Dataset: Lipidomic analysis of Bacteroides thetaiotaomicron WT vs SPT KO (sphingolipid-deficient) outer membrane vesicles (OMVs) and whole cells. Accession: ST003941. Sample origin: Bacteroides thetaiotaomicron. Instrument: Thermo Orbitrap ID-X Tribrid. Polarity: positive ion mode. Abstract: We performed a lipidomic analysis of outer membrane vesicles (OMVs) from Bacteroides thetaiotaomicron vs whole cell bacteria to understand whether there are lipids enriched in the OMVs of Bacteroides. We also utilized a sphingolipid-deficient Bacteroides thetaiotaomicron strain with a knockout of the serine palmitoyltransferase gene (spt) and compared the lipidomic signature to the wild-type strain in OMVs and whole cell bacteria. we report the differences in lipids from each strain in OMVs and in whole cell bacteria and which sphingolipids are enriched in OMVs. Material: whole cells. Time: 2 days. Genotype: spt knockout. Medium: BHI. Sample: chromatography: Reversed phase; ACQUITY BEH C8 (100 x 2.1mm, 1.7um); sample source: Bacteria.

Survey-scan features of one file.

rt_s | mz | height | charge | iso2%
514 | 521.457 | 5.0e4 | - | -
514 | 762.529 | 8.5e4 | 1 | 62
515 | 1063.855 | 1.6e5 | 1 | 34
515 | 750.528 | 5.0e4 | 1 | -
516 | 758.570 | 1.4e5 | 1 | -
516 | 606.509 | 9.6e4 | 1 | -
516 | 611.465 | 2.3e5 | 1 | 9
516 | 738.505 | 5.7e4 | - | -
516 | 599.465 | 5.2e4 | - | -
516 | 552.843 | 4.3e4 | - | -
516 | 600.468 | 4.2e4 | - | -
516 | 618.510 | 1.2e5 | 1 | -
517 | 782.570 | 6.4e4 | 1 | -
517 | 762.505 | 4.4e4 | - | -
518 | 665.583 | 1.3e5 | 1 | -
518 | 586.439 | 8.6e4 | - | -
518 | 706.529 | 4.5e4 | - | -
519 | 587.465 | 9.9e4 | 1 | -
520 | 834.428 | 1.3e5 | 1 | -
520 | 880.460 | 9.1e4 | 1 | -
520 | 740.473 | 8.9e4 | 2 | -
520 | 804.474 | 7.9e4 | 1 | -
520 | 934.432 | 7.2e4 | - | -
520 | 978.401 | 4.8e4 | 1 | -
520 | 877.418 | 4.4e4 | - | -
520 | 1384.038 | 2.5e5 | 1 | 29
520 | 860.428 | 2.2e5 | 1 | 19
520 | 866.445 | 2.1e5 | 1 | -
520 | 812.473 | 1.9e5 | 1 | -
520 | 711.497 | 1.9e5 | 2 | -
520 | 902.416 | 1.3e5 | 1 | -
520 | 751.464 | 1.1e5 | 2 | -
520 | 570.386 | 1.1e5 | 1 | -
520 | 815.448 | 9.4e4 | 1 | -
520 | 733.479 | 8.7e4 | 2 | -
520 | 928.415 | 8.1e4 | - | -
520 | 695.365 | 6.8e4 | - | -
520 | 948.447 | 5.1e4 | - | -
520 | 790.492 | 1.6e5 | 1 | -
520 | 793.466 | 8.0e4 | 1 | -
520 | 942.430 | 7.7e4 | 1 | -
520 | 672.454 | 7.6e4 | - | -
520 | 970.403 | 6.7e4 | 1 | -
520 | 964.386 | 6.5e4 | 1 | -
520 | 722.487 | 6.1e4 | 2 | -
520 | 916.431 | 4.6e4 | 1 | -
520 | 766.447 | 4.6e4 | - | -
520 | 944.404 | 4.2e4 | 1 | -
520 | 466.702 | 4.2e4 | - | -
521 | 874.443 | 1.2e5 | 1 | -
521 | 384.712 | 7.9e4 | 2 | -
521 | 407.715 | 4.9e4 | - | -
521 | 553.359 | 4.7e4 | - | -
521 | 883.434 | 4.3e4 | - | -
521 | 535.349 | 4.3e4 | - | -
521 | 716.511 | 9.1e4 | - | -
521 | 696.650 | 8.5e4 | 1 | -
521 | 836.544 | 5.3e4 | 1 | -
522 | 579.535 | 4.3e4 | - | -
522 | 604.491 | 4.8e4 | - | -
522 | 653.547 | 4.2e4 | - | -
523 | 856.592 | 6.6e4 | 1 | -
523 | 1375.072 | 5.9e4 | 1 | -
523 | 839.565 | 4.9e4 | - | -
523 | 707.014 | 4.2e4 | 2 | -
523 | 1089.925 | 2.3e5 | 1 | 29
523 | 1115.817 | 8.4e4 | 1 | -
523 | 865.478 | 6.5e4 | 1 | -
523 | 718.005 | 4.4e4 | - | -
523 | 955.421 | 4.3e4 | - | -
524 | 789.492 | 2.4e5 | - | -
524 | 665.547 | 2.3e5 | 1 | 13
524 | 727.521 | 1.7e5 | 1 | -
524 | 570.509 | 1.4e5 | 1 | -
524 | 1115.941 | 1.0e5 | 1 | 29
524 | 851.462 | 9.5e4 | 1 | -
524 | 1125.925 | 7.2e4 | 1 | -
524 | 803.507 | 6.1e4 | 1 | -
524 | 893.450 | 5.0e4 | - | -
524 | 871.495 | 4.8e4 | - | -
524 | 673.456 | 4.2e4 | - | -
524 | 585.449 | 2.4e5 | 1 | -
524 | 857.479 | 7.7e4 | 1 | -
524 | 806.482 | 4.6e4 | - | -
525 | 529.462 | 1.5e5 | 1 | -
525 | 563.490 | 5.9e4 | - | -
525 | 473.399 | 5.3e4 | - | -
525 | 615.460 | 9.1e4 | 1 | -
525 | 1155.935 | 4.4e4 | 1 | -
526 | 604.530 | 1.7e5 | 1 | -
526 | 850.252 | 1.2e5 | - | -
526 | 812.544 | 4.8e4 | 1 | -
526 | 1149.962 | 2.0e5 | 1 | 26
526 | 851.252 | 1.1e5 | 1 | 42
527 | 639.451 | 1.3e5 | 1 | -
527 | 631.452 | 1.0e5 | 1 | -
527 | 707.439 | 9.3e4 | 1 | -
527 | 625.435 | 2.4e5 | 1 | -
527 | 730.539 | 1.5e5 | 1 | -
527 | 693.423 | 1.4e5 | 1 | -
527 | 995.789 | 1.0e5 | 1 | 23
527 | 1098.985 | 9.9e4 | 1 | 33
527 | 599.536 | 9.4e4 | 1 | -
527 | 1119.914 | 5.9e4 | 1 | -
527 | 797.382 | 5.4e4 | - | -
527 | 572.525 | 5.2e4 | 1 | -
527 | 648.442 | 5.2e4 | - | -
527 | 775.426 | 5.1e4 | - | -
527 | 976.818 | 4.8e4 | 1 | -
527 | 811.398 | 4.5e4 | - | -
527 | 761.410 | 4.4e4 | 1 | -
527 | 653.546 | 4.8e4 | - | -
529 | 754.539 | 1.7e5 | 1 | 13
529 | 712.573 | 1.5e5 | 1 | -
529 | 535.472 | 4.3e4 | - | -
529 | 558.435 | 5.6e4 | - | -
529 | 530.465 | 5.1e4 | - | -
529 | 569.454 | 1.9e5 | 1 | 11
530 | 536.468 | 4.2e4 | - | -
531 | 632.525 | 2.1e5 | 1 | -
531 | 613.481 | 9.4e4 | 1 | -
531 | 653.455 | 4.6e4 | - | -
533 | 667.562 | 5.6e4 | - | -
534 | 620.525 | 1.3e5 | 1 | 11
534 | 618.507 | 5.4e4 | 1 | -
534 | 452.870 | 1.6e5 | 1 | -
535 | 450.873 | 8.4e4 | - | -
535 | 623.501 | 5.9e4 | - | -
535 | 469.329 | 5.5e4 | - | -
535 | 740.521 | 4.8e4 | 1 | -
535 | 760.585 | 6.5e4 | 1 | -
535 | 738.588 | 1.1e5 | 1 | -
536 | 860.610 | 5.8e4 | 1 | -
537 | 744.486 | 2.1e5 | 1 | 16
537 | 812.473 | 1.8e5 | 1 | 10
537 | 750.502 | 1.6e5 | 1 | -
537 | 790.491 | 1.3e5 | 1 | -
537 | 874.443 | 7.1e4 | 1 | -
537 | 880.460 | 7.0e4 | 1 | -
537 | 826.488 | 6.1e4 | 1 | -
537 | 804.507 | 5.5e4 | 1 | -
537 | 848.444 | 4.7e4 | - | -
537 | 894.476 | 4.2e4 | - | -
537 | 565.519 | 7.7e4 | 1 | -
537 | 916.432 | 4.7e4 | 1 | -
537 | 700.234 | 6.5e4 | 1 | 51
538 | 697.573 | 7.9e4 | 1 | -
538 | 798.646 | 7.3e4 | 1 | -
539 | 1144.975 | 8.2e4 | - | -
539 | 549.488 | 5.0e4 | 1 | -
540 | 768.635 | 7.2e4 | - | -
540 | 790.248 | 5.3e4 | 1 | 63
540 | 1143.972 | 9.2e4 | - | -
541 | 834.602 | 4.5e4 | - | -
541 | 645.468 | 1.4e5 | 1 | -
541 | 721.454 | 1.2e5 | 1 | -
541 | 825.413 | 8.0e4 | 1 | -
541 | 775.426 | 6.6e4 | - | -
541 | 879.385 | 6.4e4 | - | -
541 | 789.442 | 4.3e4 | 1 | -
541 | 783.425 | 4.2e4 | - | -
542 | 653.467 | 1.8e5 | 1 | -
542 | 1127.017 | 1.6e5 | 1 | 23
542 | 707.439 | 1.5e5 | 1 | -
542 | 1117.956 | 1.1e5 | 1 | 33
542 | 1009.805 | 1.0e5 | 1 | 23
542 | 811.397 | 9.5e4 | 1 | -
542 | 613.552 | 9.2e4 | - | -
542 | 1147.946 | 8.1e4 | 1 | -
542 | 769.409 | 6.5e4 | - | -
542 | 662.458 | 6.1e4 | - | -
542 | 586.541 | 5.9e4 | 1 | -
542 | 990.834 | 5.5e4 | 1 | -
542 | 656.442 | 4.9e4 | - | -
542 | 743.410 | 4.8e4 | - | -
542 | 327.289 | 1.5e5 | 1 | -
542 | 285.243 | 9.6e4 | - | -
542 | 646.541 | 7.2e4 | 1 | -
542 | 651.496 | 1.4e5 | 1 | -
544 | 786.602 | 1.0e5 | 1 | -
544 | 552.843 | 5.3e4 | - | -
545 | 768.554 | 6.6e4 | 1 | -
545 | 478.839 | 6.4e4 | - | -
545 | 732.554 | 1.7e5 | 1 | 13
545 | 768.635 | 1.2e5 | 1 | -
545 | 824.662 | 7.6e4 | 1 | -
545 | 810.601 | 6.4e4 | 1 | -
546 | 450.873 | 8.9e4 | - | -
546 | 794.651 | 2.4e5 | 1 | 14
547 | 826.489 | 5.6e4 | - | -
547 | 758.501 | 5.3e4 | 1 | -
547 | 742.536 | 9.6e4 | 1 | -
547 | 655.470 | 5.7e4 | 1 | -
547 | 764.518 | 4.8e4 | 1 | -
548 | 610.541 | 2.2e5 | 1 | -
548 | 454.867 | 1.4e5 | - | -
549 | 691.425 | 5.4e4 | - | -
550 | 442.868 | 1.2e5 | 1 | -
550 | 456.883 | 5.7e4 | - | -
551 | 795.654 | 9.3e4 | - | -
552 | 598.541 | 1.5e5 | 1 | -
552 | 1107.951 | 8.8e4 | 1 | 37
552 | 1145.988 | 5.8e4 | 1 | -
552 | 667.482 | 5.4e4 | - | -
552 | 1078.974 | 1.0e5 | 1 | -
552 | 549.533 | 9.4e4 | - | -
552 | 1117.011 | 7.9e4 | 1 | -
552 | 721.454 | 6.0e4 | - | -
552 | 576.535 | 5.2e4 | - | -
552 | 612.840 | 4.9e4 | - | -
553 | 653.467 | 1.2e5 | 1 | -
553 | 615.430 | 7.2e4 | - | -
553 | 985.784 | 5.0e4 | 1 | -
553 | 659.484 | 4.2e4 | 1 | -
553 | 562.519 | 1.6e5 | 1 | -
553 | 966.813 | 1.0e5 | 1 | 27
553 | 219.176 | 5.5e4 | - | -
553 | 1023.821 | 4.3e4 | - | -
554 | 484.856 | 7.3e4 | - | -
555 | 313.274 | 1.9e5 | 1 | -
555 | 1103.744 | 2.2e5 | 1 | 32
555 | 607.391 | 9.6e4 | 1 | -
555 | 1098.789 | 8.5e4 | 1 | -
556 | 747.407 | 8.6e4 | 1 | -
556 | 664.424 | 5.4e4 | - | -
556 | 730.245 | 4.2e4 | - | -
556 | 694.496 | 7.7e4 | 1 | -
557 | 1279.835 | 6.4e4 | 1 | -
558 | 653.512 | 2.0e5 | 1 | -
558 | 648.556 | 8.1e4 | 1 | -
558 | 624.556 | 6.8e4 | 1 | -
559 | 629.512 | 1.7e5 | 1 | -
559 | 924.270 | 1.1e5 | 1 | 85
559 | 529.462 | 1.7e5 | 1 | -
559 | 551.444 | 8.1e4 | 1 | -
560 | 589.357 | 4.6e4 | - | -
561 | 613.435 | 7.0e4 | - | -
561 | 1035.697 | 4.9e4 | - | -
562 | 595.406 | 9.7e4 | - | -
562 | 633.362 | 6.3e4 | 1 | -
563 | 734.570 | 8.7e4 | 1 | -
563 | 612.433 | 1.6e5 | - | -
564 | 960.771 | 5.2e4 | - | -
564 | 620.388 | 5.0e4 | - | -
565 | 660.401 | 5.1e4 | - | -
565 | 577.519 | 4.4e4 | - | -
565 | 612.556 | 2.1e5 | 1 | 12
567 | 596.408 | 4.4e4 | - | -
567 | 916.745 | 4.3e4 | - | -
568 | 621.486 | 2.0e5 | 1 | -
568 | 313.274 | 1.8e5 | 1 | -
568 | 327.290 | 1.8e5 | 1 | -
568 | 583.530 | 8.5e4 | 1 | -
568 | 1023.820 | 2.0e5 | 1 | 27
568 | 1188.035 | 1.3e5 | 1 | 47
568 | 1136.985 | 9.6e4 | 1 | -
568 | 1135.982 | 7.5e4 | - | -
571 | 1036.699 | 4.2e4 | - | -
571 | 872.719 | 6.1e4 | 1 | -
571 | 623.438 | 4.4e4 | 1 | -
572 | 654.443 | 8.2e4 | 1 | -
572 | 577.396 | 5.9e4 | 1 | -
572 | 659.399 | 1.1e5 | - | -
572 | 774.254 | 6.7e4 | 1 | 45
572 | 609.422 | 5.8e4 | - | -
572 | 348.881 | 5.3e4 | 1 | -
573 | 643.527 | 5.3e4 | 1 | -
573 | 864.267 | 5.2e4 | 1 | 73
575 | 631.527 | 1.5e5 | 1 | -
575 | 626.572 | 7.8e4 | 1 | -
576 | 593.598 | 2.0e5 | 1 | -
578 | 621.534 | 1.0e5 | - | -
578 | 327.289 | 7.0e4 | - | -
578 | 1037.836 | 6.7e4 | - | -
578 | 635.501 | 5.6e4 | - | -
580 | 448.885 | 4.9e4 | - | -
580 | 717.387 | 9.0e4 | 1 | -
580 | 579.535 | 2.2e5 | 1 | -
580 | 1038.839 | 5.0e4 | - | -
582 | 312.910 | 8.5e4 | - | -
584 | 388.896 | 4.2e4 | - | -
586 | 998.289 | 1.4e5 | 1 | 65
588 | 624.236 | 8.6e4 | 1 | -
589 | 614.814 | 4.8e4 | - | -
592 | 804.264 | 5.4e4 | 1 | -
592 | 633.543 | 1.0e5 | 1 | -
593 | 488.899 | 5.4e4 | - | -
594 | 750.451 | 5.5e4 | - | -
596 | 632.406 | 7.0e4 | - | -
598 | 546.826 | 5.0e4 | - | -
599 | 623.438 | 4.7e4 | - | -
600 | 631.404 | 1.6e5 | - | -
600 | 609.422 | 5.6e4 | 1 | -
600 | 749.449 | 1.1e5 | - | -
600 | 306.893 | 5.7e4 | - | -
602 | 848.272 | 7.5e4 | 1 | 58
602 | 938.286 | 4.9e4 | 1 | 79
603 | 607.566 | 2.3e5 | 1 | -
603 | 642.603 | 1.5e5 | 1 | -
608 | 647.381 | 7.3e4 | 1 | -
609 | 298.894 | 1.2e5 | - | -
609 | 534.326 | 1.2e5 | 2 | -
609 | 1067.645 | 7.0e4 | 1 | -
610 | 380.897 | 7.7e4 | - | -
611 | 1073.309 | 1.3e5 | 1 | 47
612 | 1072.308 | 1.1e5 | - | -
612 | 589.517 | 6.0e4 | - | -
613 | 396.836 | 4.2e4 | - | -
615 | 763.465 | 4.5e4 | - | -
618 | 214.918 | 2.2e5 | - | -
620 | 1186.826 | 1.2e5 | 1 | 36
621 | 698.255 | 2.0e5 | 1 | 46
623 | 749.548 | 1.0e5 | 1 | -
623 | 744.593 | 6.2e4 | 1 | -
623 | 416.868 | 4.7e4 | - | -
629 | 1013.305 | 5.4e4 | 1 | -
629 | 1012.305 | 4.9e4 | - | -
629 | 444.841 | 4.4e4 | - | -
629 | 922.291 | 6.1e4 | 1 | 65
631 | 1008.742 | 1.3e5 | 1 | 32
631 | 334.865 | 8.3e4 | - | -
632 | 868.707 | 4.8e4 | - | -
633 | 470.840 | 1.0e5 | - | -
633 | 529.496 | 4.8e4 | - | -
633 | 786.540 | 5.2e4 | - | -
633 | 617.548 | 4.5e4 | - | -
634 | 791.496 | 1.9e5 | 1 | 25
634 | 1146.326 | 7.7e4 | - | -
634 | 690.582 | 4.2e4 | - | -
634 | 1147.327 | 1.0e5 | 1 | 63
635 | 538.828 | 6.0e4 | - | -
637 | 533.529 | 4.2e4 | - | -
637 | 550.556 | 4.4e4 | - | -
638 | 555.511 | 7.9e4 | 1 | -
638 | 731.438 | 6.2e4 | - | -
639 | 863.667 | 7.4e4 | 1 | -
640 | 726.483 | 5.7e4 | - | -
641 | 402.853 | 7.9e4 | - | -
641 | 681.461 | 4.6e4 | - | -
641 | 689.428 | 2.3e5 | 1 | 20
641 | 667.446 | 8.7e4 | 1 | -
641 | 292.877 | 7.2e4 | - | -
642 | 882.722 | 1.3e5 | 1 | -
644 | 409.871 | 4.2e4 | - | -
648 | 532.811 | 6.0e4 | - | -
648 | 864.700 | 8.7e4 | 1 | -
648 | 805.512 | 6.4e4 | - | -
648 | 464.823 | 6.1e4 | - | -
648 | 877.684 | 1.9e5 | 1 | 23
648 | 875.668 | 5.5e4 | 1 | -
648 | 893.657 | 4.3e4 | - | -
649 | 872.728 | 1.4e5 | 1 | 30
651 | 772.274 | 1.5e5 | 1 | 51
652 | 896.737 | 1.8e5 | 1 | -
653 | 1087.324 | 5.4e4 | 1 | 53
653 | 1086.323 | 5.0e4 | - | -
654 | 578.843 | 6.1e4 | - | -
654 | 997.310 | 5.6e4 | 1 | -
654 | 366.882 | 1.1e5 | - | -
654 | 996.310 | 5.2e4 | - | -
654 | 744.773 | 5.0e4 | - | -
655 | 676.785 | 4.6e4 | - | -
655 | 739.543 | 4.3e4 | - | -
655 | 357.356 | 6.2e4 | - | -
656 | 1220.345 | 9.8e4 | 1 | 82
656 | 557.527 | 4.9e4 | - | -
657 | 232.928 | 4.8e4 | - | -
657 | 230.907 | 5.1e4 | - | -
658 | 434.869 | 6.6e4 | - | -
659 | 910.753 | 6.0e4 | 1 | -
659 | 583.543 | 4.3e4 | - | -
660 | 356.352 | 2.2e5 | - | -
661 | 682.803 | 4.3e4 | - | -
662 | 643.788 | 4.2e4 | - | -
663 | 445.842 | 4.9e4 | - | -
663 | 606.815 | 4.2e4 | - | -
664 | 708.801 | 5.4e4 | - | -
665 | 428.852 | 1.7e5 | - | -
665 | 694.614 | 8.9e4 | 1 | -
665 | 302.305 | 4.8e4 | - | -
665 | 759.648 | 4.7e4 | - | -
665 | 754.692 | 4.2e4 | - | -
665 | 374.880 | 9.0e4 | - | -
665 | 699.569 | 7.3e4 | - | -
665 | 459.351 | 5.1e4 | - | -
666 | 1217.889 | 7.3e4 | 1 | 34
667 | 414.322 | 1.2e5 | 1 | -
667 | 403.233 | 6.8e4 | - | -
667 | 262.923 | 9.8e4 | - | -
668 | 662.769 | 4.2e4 | - | -
669 | 502.374 | 8.4e4 | 1 | -
669 | 232.928 | 4.5e4 | - | -
670 | 546.400 | 5.6e4 | - | -
670 | 512.416 | 4.3e4 | - | -
670 | 792.708 | 4.8e4 | - | -
670 | 892.731 | 4.5e4 | - | -
671 | 797.663 | 4.8e4 | - | -
672 | 785.663 | 6.5e4 | 1 | -
672 | 780.707 | 4.2e4 | - | -
672 | 425.215 | 1.4e5 | - | -
